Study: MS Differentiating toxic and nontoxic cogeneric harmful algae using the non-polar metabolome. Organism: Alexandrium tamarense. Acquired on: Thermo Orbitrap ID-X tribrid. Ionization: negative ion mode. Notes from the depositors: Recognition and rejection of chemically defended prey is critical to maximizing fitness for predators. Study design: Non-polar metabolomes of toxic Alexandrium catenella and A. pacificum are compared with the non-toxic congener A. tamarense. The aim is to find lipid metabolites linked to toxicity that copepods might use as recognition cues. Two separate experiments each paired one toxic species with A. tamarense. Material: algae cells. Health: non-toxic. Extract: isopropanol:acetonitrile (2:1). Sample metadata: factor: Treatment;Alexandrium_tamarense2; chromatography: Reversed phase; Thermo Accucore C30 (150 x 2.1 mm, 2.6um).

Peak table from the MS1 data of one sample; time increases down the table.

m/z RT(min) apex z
653.500 2.42 3.4e5 -
609.437 2.42 3.4e5 -
633.377 2.42 3.3e5 -
742.430 2.42 3.2e5 -
173.436 2.42 3.2e5 -
561.319 2.42 3.1e5 -
635.506 2.42 2.9e5 -
709.526 2.42 2.7e5 -
728.451 2.42 2.7e5 -
512.405 2.42 2.5e5 -
471.333 2.42 2.5e5 -
929.559 2.42 2.5e5 -
733.434 2.42 2.4e5 -
807.469 2.42 2.3e5 -
697.526 2.42 2.3e5 -
627.484 2.42 2.1e5 -
735.542 2.42 2.1e5 -
577.447 2.42 2.1e5 -
682.534 2.42 1.6e5 -
681.401 2.43 8.9e5 1
709.435 2.43 6.0e5 -
339.254 2.43 4.3e5 -
883.554 2.43 3.8e5 -
777.458 2.43 3.7e5 -
808.522 2.43 3.6e5 -
834.514 2.43 3.6e5 -
911.549 2.43 2.7e5 -
424.351 2.43 2.6e5 -
504.311 2.43 2.5e5 -
957.502 2.43 2.2e5 -
655.479 2.43 1.9e5 -
779.474 2.43 1.8e5 -
1005.543 2.43 1.8e5 -
325.275 2.44 8.4e5 1
746.470 2.44 8.2e5 1
718.567 2.44 7.9e5 -
159.975 2.44 7.0e5 -
665.406 2.44 6.5e5 -
501.315 2.44 4.8e5 1
380.158 2.44 3.7e5 -
849.501 2.44 1.9e5 -
811.488 2.45 6.5e5 1
464.315 2.45 5.1e5 -
536.360 2.45 4.4e5 -
475.358 2.45 4.2e5 -
803.474 2.45 4.1e5 1
558.310 2.45 3.1e5 -
842.564 2.45 3.0e5 -
715.479 2.45 2.9e5 -
835.533 2.45 2.7e5 -
403.284 2.45 2.4e5 -
671.453 2.45 2.3e5 -
871.554 2.45 2.2e5 -
891.567 2.45 1.6e5 -
576.354 2.46 6.4e5 1
474.344 2.46 4.9e5 -
591.365 2.46 4.9e5 -
753.446 2.46 3.3e5 -
877.499 2.46 2.9e5 1
925.476 2.46 2.9e5 1
665.355 2.46 2.6e5 -
825.444 2.46 2.4e5 -
862.569 2.46 2.2e5 -
464.283 2.46 2.1e5 -
1054.524 2.46 2.0e5 -
588.321 2.46 1.8e5 -
703.443 2.47 8.2e5 1
405.268 2.47 4.8e5 -
1255.871 2.47 3.9e5 1
666.409 2.47 3.5e5 -
1073.544 2.47 3.1e5 1
825.549 2.47 2.6e5 -
429.283 2.47 2.5e5 -
631.421 2.47 2.5e5 -
989.486 2.47 2.1e5 1
807.506 2.47 1.8e5 -
930.574 2.47 1.7e5 -
545.399 2.47 1.6e5 -
932.590 2.48 4.9e5 1
948.585 2.48 4.6e5 1
855.436 2.48 3.7e5 -
848.553 2.48 2.5e5 -
817.420 2.48 2.3e5 -
711.449 2.48 2.2e5 -
756.474 2.48 2.0e5 -
905.579 2.48 1.6e5 -
683.417 2.49 8.3e5 1
613.410 2.49 3.7e5 -
842.422 2.49 3.1e5 -
832.558 2.49 3.1e5 1
667.421 2.50 6.4e5 1
654.377 2.50 3.9e5 -
727.443 2.50 3.6e5 -
833.485 2.50 3.4e5 1
857.575 2.50 3.2e5 1
622.372 2.50 2.9e5 -
845.472 2.50 2.8e5 1
485.349 2.50 2.6e5 -
455.283 2.50 2.4e5 -
952.545 2.50 2.0e5 2
537.345 2.50 1.6e5 -
373.010 2.50 1.4e5 -
631.396 2.51 9.2e5 1
513.381 2.51 3.2e5 -
755.404 2.51 2.5e5 -
845.611 2.51 1.9e5 -
789.493 2.52 7.1e5 1
581.478 2.52 6.6e5 1
742.444 2.52 5.6e5 1
311.259 2.52 5.4e5 -
897.570 2.52 4.8e5 1
508.298 2.52 4.5e5 -
472.321 2.52 4.2e5 -
1062.926 2.52 3.9e5 -
421.309 2.52 3.4e5 -
299.099 2.52 3.1e5 -
554.450 2.52 3.0e5 -
525.254 2.52 2.9e5 -
482.349 2.52 2.8e5 -
431.338 2.52 2.8e5 -
279.233 2.52 2.6e5 -
995.193 2.52 2.5e5 -
749.485 2.52 2.3e5 -
863.520 2.52 1.7e5 1
913.601 2.52 1.6e5 -
345.104 2.52 1.5e5 -
899.517 2.52 1.5e5 -
735.363 2.52 1.4e5 -
735.451 2.53 8.1e5 1
657.354 2.53 7.9e5 1
518.326 2.53 6.3e5 1
807.494 2.53 6.1e5 1
555.329 2.53 5.3e5 1
809.630 2.53 5.1e5 1
544.329 2.53 4.1e5 -
458.349 2.53 3.4e5 -
632.302 2.53 3.2e5 -
667.515 2.53 2.8e5 -
962.637 2.53 2.6e5 1
744.454 2.53 2.6e5 1
865.543 2.53 2.5e5 -
875.659 2.53 1.9e5 -
1565.963 2.53 1.8e5 -
661.435 2.53 1.8e5 -
881.636 2.53 1.7e5 1
575.370 2.53 1.4e5 -
951.553 2.54 8.6e5 1
581.329 2.54 7.4e5 1
961.582 2.54 6.7e5 1
772.454 2.54 5.1e5 1
546.345 2.54 4.2e5 -
480.415 2.54 2.7e5 -
488.266 2.54 2.7e5 -
580.332 2.54 2.3e5 -
683.370 2.54 2.3e5 -
892.580 2.54 1.9e5 -
409.369 2.54 1.8e5 -
638.255 2.54 1.5e5 -
581.515 2.54 1.5e5 -
815.508 2.54 1.4e5 -
1075.559 2.54 7.9e5 1
772.501 2.54 6.7e5 1
805.478 2.54 5.5e5 1
811.488 2.54 4.1e5 1
1137.586 2.54 3.9e5 1
831.527 2.54 3.6e5 1
1029.569 2.54 2.9e5 1
671.391 2.54 2.7e5 1
655.442 2.54 2.7e5 -
341.269 2.54 2.4e5 -
525.381 2.54 2.2e5 -
581.257 2.54 1.9e5 -
584.461 2.54 1.7e5 -
535.402 2.54 1.7e5 -
577.395 2.54 1.7e5 -
550.457 2.54 1.5e5 -
650.463 2.55 9.5e5 1
499.365 2.55 8.0e5 1
855.596 2.55 3.3e5 -
491.411 2.55 3.0e5 1
731.495 2.55 2.8e5 -
641.107 2.55 2.5e5 -
742.466 2.55 2.2e5 -
874.569 2.55 1.8e5 -
830.478 2.55 1.8e5 -
685.432 2.56 6.6e5 1
479.411 2.56 5.2e5 -
729.459 2.56 3.1e5 1
903.657 2.56 1.9e5 1
891.467 2.56 1.6e5 -
433.273 2.56 1.4e5 -
949.517 2.57 5.8e5 1
709.433 2.57 5.5e5 -
669.437 2.57 5.0e5 1
737.464 2.57 4.2e5 -
961.517 2.57 4.2e5 1
609.400 2.57 3.5e5 -
498.425 2.57 2.9e5 -
521.459 2.57 2.9e5 -
683.474 2.57 2.8e5 -
